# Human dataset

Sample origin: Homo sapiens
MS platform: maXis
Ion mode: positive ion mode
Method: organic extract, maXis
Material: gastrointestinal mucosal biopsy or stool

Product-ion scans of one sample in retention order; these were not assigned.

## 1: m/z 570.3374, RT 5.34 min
- >20%: 184.0719
- 5-20%: 166.0619,168.0407,185.0745,210.0832,211.0878,239.0899,312.1177,354.1684
- <5%: 125.0009,179.0699,187.0679,229.1473,239.1340,278.2087,313.1178,325.1481,338.2271,355.1811,366.0015,413.9926,426.3175,490.0007

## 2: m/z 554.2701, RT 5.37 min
- >20%: 105.0684,133.1052,147.1157,157.0483,158.0544,171.0631,213.1117,268.1638
- 5-20%: 103.0428,107.0853,131.0341,140.8877,144.0402,145.0433,148.1212,158.9958,165.1236,172.0724,179.1017,184.0704,200.1012,247.1227,267.1580,269.1653,297.1680,314.1658,394.1434,420.1814

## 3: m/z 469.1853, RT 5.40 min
- >20%: 469.1871
- 5-20%: 103.0569,123.0546,136.0739,161.0451,166.0580,184.0704,185.0452,201.0744,206.9459,207.1347,211.0575,243.0635,247.1245,273.8165,284.1281,289.9406,293.1208,295.1936,315.1505,319.9751,325.2734,369.8381,371.1926,397.2592,410.2034,410.3967,453.9710

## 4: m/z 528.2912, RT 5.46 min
- >20%: 109.1004,129.0534,142.0239,143.0687,155.1061,157.0842,171.1001,200.1382,229.1416,230.1449,245.1374,352.1512
- 5-20%: 116.0481,124.0145,125.0954,168.1719,173.1166,174.1197,180.1368,185.1146,197.0442,198.0560,201.1460,214.1418,246.1426,263.1470,334.1439,521.9586

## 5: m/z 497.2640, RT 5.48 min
- >20%: 120.9652,164.0081,337.2720,457.2294,473.1940
- 5-20%: 95.0907,109.1005,121.1011,136.9313,143.0119,145.9971,161.1309,175.1482,184.0693,195.0004,197.0111,210.9624,245.2192,269.2894,270.9295,319.0938,337.1986,359.2584,371.1772,455.1842,458.2409,474.1987,477.1703

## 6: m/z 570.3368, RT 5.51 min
- >20%: 184.0722,210.0855
- 5-20%: 99.8655,124.9975,150.0447,185.0746,210.1321,215.1786,219.0036,232.0351,233.1556,239.0890,240.1080,262.0550,269.2179,309.0718,313.1248,315.1505,325.1401,337.2061,337.2710,343.9834,360.1242,447.2157,473.1883,474.1922,516.2640,538.3201

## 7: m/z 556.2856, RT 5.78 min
- >20%: 155.1067,157.0480,185.0788,257.1371,380.1444
- 5-20%: 97.0647,109.1007,140.0691,142.0287,144.0397,171.0613,177.1121,180.0393,184.0680,185.1128,213.1116,226.1817,228.1325,237.1650,258.1429,266.1521,278.1169,282.2047,285.0593,285.1717,286.1729,336.1609,430.1264

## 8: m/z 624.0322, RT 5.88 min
- >20%: 622.0287
- 5-20%: 477.9871,540.0048
- <5%: 475.9920,558.0155

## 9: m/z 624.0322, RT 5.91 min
- >20%: 622.0283
- 5-20%: 477.9870,540.0040
- <5%: 393.9691,558.0136

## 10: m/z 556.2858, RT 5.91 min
- >20%: 109.1015,144.0404,157.0481,185.0802,257.1369,273.1319
- 5-20%: 119.0875,124.0137,125.0956,142.0245,155.1055,168.1714,171.0638,171.1007,180.0406,186.0814,196.1319,198.1441,199.0938,213.1092,226.0462,227.1278,228.1339,258.1415,266.1483,336.1540,380.1455,415.2662

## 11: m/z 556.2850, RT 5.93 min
- >20%: 109.1010,124.0126,137.0984,144.0375,155.1067,157.0485,184.0710,185.0803,186.0805,199.0935,226.0472,227.1228,228.1336,257.1372,273.1332,380.1491
- 5-20%: 142.0246,170.1516,171.0643,191.0913,197.1396,198.1494,225.0316,238.1802,258.1420,274.1321,278.1180,336.1529

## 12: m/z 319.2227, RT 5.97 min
- >20%: 206.1169,319.2230
- 5-20%: 97.9716,98.9891,107.0839,111.0435,118.9614,135.1595,137.1310,147.1193,175.1521,184.0165,184.0758,187.0163,189.1289,191.1407,191.1655,199.1429,201.1282,203.0809,203.1432,209.1198,216.0806,245.1466,246.2660,247.0995,276.0742,277.0924

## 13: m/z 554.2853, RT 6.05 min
- >20%: 413.2657,414.2700
- 5-20%: 91.0533,95.0834,103.0387,105.0697,107.0823,117.0684,119.0835,120.9648,121.0997,128.0639,129.0656,131.0846,133.0993,135.1168,140.0682,143.0865,145.1016,157.0499,157.0990,161.1284,164.0065,171.1160,184.0746,226.0487,244.0573,354.2797

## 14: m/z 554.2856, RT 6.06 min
- >20%: 133.0992,145.1014,413.2661,414.2715
- 5-20%: 91.0565,95.0863,103.0360,105.0699,106.0757,117.0704,118.0763,119.0835,129.0688,140.0655,141.0697,142.0272,143.0826,146.1046,157.0455,157.0969,161.1302,171.1175,199.1430,207.1233,211.1072,337.1276,413.3411,415.2707

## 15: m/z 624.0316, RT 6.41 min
- >20%: 622.0287
- 5-20%: 540.0039
- <5%: 477.9867,558.0151

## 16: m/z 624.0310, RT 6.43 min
- >20%: 622.0283
- 5-20%: 477.9880,540.0047
- <5%: 393.9693,455.9859,475.9922,558.0142

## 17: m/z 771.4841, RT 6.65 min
- >20%: 771.4824
- 5-20%: 184.0713
- <5%: 97.0667,118.9181,141.1664,145.0949,171.1166,176.1190,177.0118,298.9075,356.9742,365.2388,375.0633,386.6619,423.2901,440.5281,453.0867,458.3102,470.9539,475.9972,490.1916,495.9251,518.2825,545.7807,598.8503,622.0136,642.3458,667.9980

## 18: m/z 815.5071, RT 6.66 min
- >20%: 184.0723,815.5085
- 5-20%: 185.0737,419.1817,629.5397
- <5%: 104.1049,126.0517,127.1431,184.1218,185.1184,193.1965,199.1094,207.9972,232.0322,245.1569,268.2666,301.8013,379.0272,395.1942,416.9749,442.7337,495.1198,519.1744,745.3878,803.8034,812.5510,813.0610,813.5445

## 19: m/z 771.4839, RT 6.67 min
- >20%: 771.4839
- 5-20%: 184.0740,339.2937
- <5%: 119.0875,120.9732,123.1120,124.1242,133.0878,177.1125,184.1003,241.1492,247.2123,255.8658,256.0789,293.2164,338.3480,356.0022,415.2152,509.4196,531.7183,592.8531,622.2830,629.5436,631.5667,669.3550,766.7362,768.9504,769.5264

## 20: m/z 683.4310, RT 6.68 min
- >20%: 683.4305
- <5%: 110.0300,173.0201,180.0822,184.0707,185.1212,273.0706,288.9265,291.2301,299.0141,315.6698,327.7989,332.2296,332.8640,372.7149,404.3511,425.3238,429.2491,472.0806,478.2464,501.1891,512.7225,524.3188,557.3910,622.0352,659.4460,667.7155,681.2200

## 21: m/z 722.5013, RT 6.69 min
- >20%: 133.0839,165.0907,184.0694,209.1154,247.2035,291.2311,292.2332,335.2564,419.1772,705.4764
- 5-20%: 98.0642,121.0651,149.0998,189.0471,220.0493,273.2213,317.2407,337.3250,353.2024,374.1515,375.6679,379.2789,425.3703,432.0624,435.1917,455.2557,485.0780,579.3400

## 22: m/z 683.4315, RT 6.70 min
- >20%: 683.4295
- <5%: 109.8778,120.0850,125.0961,137.0962,149.1283,177.1361,184.0735,187.1659,238.1091,248.2074,295.0982,319.1700,339.2187,358.8620,371.2120,372.2123,397.1011,421.7783,451.0749,479.2162,495.4007,547.8119,584.1396,596.1678,597.3181,598.3264,622.0253

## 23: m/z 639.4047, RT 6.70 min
- >20%: 639.4052
- <5%: 125.0014,137.0845,137.1357,157.0893,167.1048,184.0706,186.0852,214.1420,215.0885,227.1278,230.1437,248.2102,256.0091,264.1187,288.1478,291.2455,330.1929,339.1125,377.1989,425.1406,493.2948,495.3553,553.2964,553.3669,598.2715,602.0234,626.9726

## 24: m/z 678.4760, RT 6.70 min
- >20%: 133.0868,165.0885,184.0722,221.1376,247.2022,291.2278
- 5-20%: 107.0110,121.0655,124.9983,136.9263,177.1112,178.1057,189.1564,248.2072,265.1624,273.2217,292.2325,297.1643,299.1894,335.2568,339.2297,356.2085,474.1039,477.9985,491.2881,661.4424,662.4847,678.4714

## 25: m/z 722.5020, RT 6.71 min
- >20%: 133.0846,147.0779,177.1103,184.0735,247.2037,248.2071,291.2269,292.2307,705.4825,722.4987
- 5-20%: 121.0626,135.1157,149.0934,162.1217,165.0865,175.0969,221.1372,255.1561,285.1479,309.1880,313.2271,317.2444,335.2492,369.1315,435.1900,478.3317,580.3358,706.4856

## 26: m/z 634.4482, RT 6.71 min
- >20%: 121.0659,133.0842,147.0796,149.0964,165.0916,175.0944,184.0700,193.1188,221.1333,235.1319,247.2041,248.2111,291.2308,292.2353,492.2887,617.4338,634.4470
- 5-20%: 177.1113,192.1109,209.0647,223.1414,255.0651,273.2190,343.1805,365.2996,435.1892,460.1734,632.4545

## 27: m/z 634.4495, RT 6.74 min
- >20%: 133.0867,177.1119,184.0720,247.2034,291.2292,292.2309,335.1214,634.4501
- 5-20%: 119.0525,121.0643,134.0872,149.0913,165.0938,191.1044,200.9367,219.1232,221.1369,222.1460,248.2038,273.2167,318.2495,335.2574,336.2552,359.2085,433.2034,477.2295,478.3201,617.4257

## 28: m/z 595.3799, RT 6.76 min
- >20%: 595.3788
- <5%: 118.1067,171.0984,183.0914,184.0723,191.1629,200.1020,231.1338,232.0807,236.0615,243.1237,253.0722,301.1404,302.1431,315.1949,319.2341,331.1716,334.0036,337.2081,375.1634,396.4597,407.1097,456.8517,469.2426,509.2679,523.2931,555.3888,591.7936

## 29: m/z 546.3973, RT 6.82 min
- >20%: 121.0638,133.0845,147.0801,149.0947,165.0914,177.1112,184.0715,209.1158,247.2030,248.2088,291.2307,292.2295,301.1317,487.2784,529.3676
- 5-20%: 104.1072,146.9799,191.1093,191.1463,192.1132,221.1525,261.2174,273.2192,341.2993,403.2286,488.2811,530.3665,546.3946

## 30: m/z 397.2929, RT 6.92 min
- >20%: 121.0636,165.0876,184.0724,247.2016
- 5-20%: 93.0725,96.0881,104.1070,133.0616,136.9310,145.0973,147.0790,150.0692,159.1163,162.1141,178.8892,179.0355,210.9313,214.1189,257.9974,271.1599,283.1676,286.1827,303.2305,310.9271,313.2068,331.2126,334.9271,339.2294

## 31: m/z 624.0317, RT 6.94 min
- >20%: 622.0284
- 5-20%: 477.9873,540.0046
- <5%: 393.9684,475.9912,558.0148

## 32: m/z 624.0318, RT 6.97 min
- >20%: 622.0290
- 5-20%: 477.9872,540.0049
- <5%: 393.9689,558.0153

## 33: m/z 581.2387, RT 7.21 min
- >20%: 393.0845,525.1767,526.1824,581.2399
- 5-20%: 132.0898,133.0625,147.1128,163.1098,173.1010,191.0721,219.1736,223.0552,227.0467,231.0701,237.1560,239.0485,260.1608,277.0131,297.1195,301.1343,346.1695,355.2132,362.1226,394.0871,395.0964,421.6596,439.3354,501.3752

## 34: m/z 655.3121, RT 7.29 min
- >20%: 175.0134,181.0289,184.0710,215.0534,313.1193,321.2382,369.1793,375.2248,393.0759,468.3776,487.1273,543.1915,544.1863,599.2493,600.2504,653.4148,655.3090
- 5-20%: 134.0894,171.0775,182.0296,199.0308,217.1426,239.0408,264.0281,283.1076,287.1416,331.1257,488.1307

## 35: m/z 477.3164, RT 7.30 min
- >20%: 337.2018,337.2671,339.2883,477.3158
- 5-20%: 129.9715,135.0764,147.1154,153.1283,179.1018,209.0760,220.8992,225.1829,234.1139,235.0242,263.7181,268.1753,278.1789,289.1425,290.9571,295.1186,298.1209,339.2515,340.2957,362.9023,363.2469,373.9629,392.1217,436.2993

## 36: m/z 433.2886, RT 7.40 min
- >20%: 433.2878
- 5-20%: 77.9347,124.9960,129.9692,137.0961,142.0604,145.0158,157.0967,169.0918,170.0625,172.0122,173.0905,176.0662,184.9615,184.9858,199.0222,229.0713,251.0933,265.2893,297.1710,300.9902,311.1653,334.1742,362.2948,373.2214,399.8944,413.8147,430.2296

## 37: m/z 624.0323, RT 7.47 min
- >20%: 622.0287
- 5-20%: 540.0040
- <5%: 477.9879,558.0147

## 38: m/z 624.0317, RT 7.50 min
- >20%: 622.0283
- 5-20%: 477.9875,540.0043
- <5%: 393.9687,475.9913,558.0157

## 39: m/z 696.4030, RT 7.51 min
- >20%: 171.1003,341.3047,511.3970,512.4006
- 5-20%: 109.0957,125.0940,184.0736,189.1150,190.1116,194.1160,212.1222,215.1087,227.1226,245.1341,246.1444,259.1351,318.1643,321.2230,421.2658,428.2404,478.3257,513.4097,526.3007,581.4108
- <5%: 165.1602,239.2329,548.0582,566.9153

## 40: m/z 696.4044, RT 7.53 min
- >20%: 171.1002,184.0710,194.1203,511.3976,512.4020
- 5-20%: 97.1019,98.9815,125.0957,133.0969,139.1097,153.0939,155.0099,165.0963,189.1114,212.1251,258.1430,265.2569,267.2692,268.2795,288.0383,334.1851,337.2664,340.2114,341.3064,355.1998,417.3360,513.4098,645.0839

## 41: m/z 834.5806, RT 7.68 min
- >20%: 184.0717
- 5-20%: 185.0752,186.0750,834.5895
- <5%: 104.1112,135.0672,165.1654,230.0231,269.2703,277.9835,341.3008,747.4949,816.5708

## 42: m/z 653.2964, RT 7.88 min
- >20%: 184.0717,393.0862,523.1605,525.1808,579.2252,580.2314,635.2859,653.2904
- 5-20%: 145.0986,147.1151,187.1452,313.2094,336.9854,337.0212,338.0430,343.2144,344.0978,426.8123,524.1600,541.1737,581.2260,582.2595,597.2330,598.2497,599.2471,600.2543,636.2953,651.2737

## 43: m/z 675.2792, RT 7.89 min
- >20%: 184.0710,675.2801
- 5-20%: 123.0793,133.0662,167.0637,185.0742,186.0742,204.0822,217.1602,235.0486,265.2440,285.1645,294.1564,332.1388,337.2043,352.1718,363.2280,403.2644,405.0627,409.1763,470.1603,471.1608,478.3461,480.3828,491.3760,616.2577,621.8364,672.4490

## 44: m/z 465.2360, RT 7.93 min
- >20%: 409.1694,465.2361
- 5-20%: 95.0872,97.9914,107.0892,113.9891,119.0483,122.0996,149.0891,167.0329,169.8760,184.0752,185.8873,221.0028,227.9387,229.0775,238.9780,252.0930,265.9860,297.9187,307.1393,309.1152,309.1456,317.9838,391.3234,404.8149,410.1793,431.3108

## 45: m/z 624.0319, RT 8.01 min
- >20%: 622.0285
- 5-20%: 540.0040
- <5%: 455.9857,475.9911,477.9875,558.0152

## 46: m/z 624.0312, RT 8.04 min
- >20%: 622.0281
- 5-20%: 540.0034
- <5%: 393.9680,475.9928,477.9870,558.0135

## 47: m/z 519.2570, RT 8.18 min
- >20%: 251.0454,519.2580
- 5-20%: 118.9918,153.0522,154.9367,165.0555,184.0676,201.1312,251.1407,252.0519,257.0288,266.2713,267.1900,282.1043,307.1119,320.8969,322.0052,334.1053,340.9782,341.2426,349.6994,363.1700,364.1736,365.1704,386.2672,391.2603,487.7521,491.2484

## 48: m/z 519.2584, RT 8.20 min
- >20%: 282.1042,363.1692,519.2585
- 5-20%: 130.0305,134.0987,142.9385,151.0765,152.1069,174.9839,184.0708,202.1135,251.0498,253.0470,275.2000,307.1061,308.1068,325.1232,364.1746,367.2588,381.7682,398.1595,419.2255,432.2856,435.1336,441.3296,446.3296,447.7838,465.2857

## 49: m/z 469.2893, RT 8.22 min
- >20%: 343.2208,469.2894
- 5-20%: 97.9874,133.0603,154.9986,163.1087,164.1118,164.9319,169.0298,175.1417,219.9992,225.0995,233.2328,240.9486,250.1997,275.1636,277.1324,279.0184,307.1113,316.9353,329.0488,344.2211,349.0046,365.0071,367.7122,375.0590,398.9848,467.3616

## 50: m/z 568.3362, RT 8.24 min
- >20%: 309.1843,365.2453,366.2511
- 5-20%: 123.0370,133.1039,151.1474,161.0982,184.0774,186.1502,215.0670,219.1708,220.1750,220.9850,225.1309,253.1220,281.1840,309.2433,310.1938,321.2334,337.2559,346.1622,349.1235,351.2288,410.1965,421.3036,422.3113,494.2669,550.3317

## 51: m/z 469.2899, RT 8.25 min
- >20%: 137.0581,147.0798,163.1100,164.1113,343.2193,469.2883
- 5-20%: 119.0872,124.9982,133.0636,148.0790,151.9941,158.9658,179.1036,184.0617,205.0459,219.1685,233.1842,257.0849,258.1441,260.0800,307.1093,321.2245,323.6695,344.2273,346.0734,355.1549,379.3174,466.8990
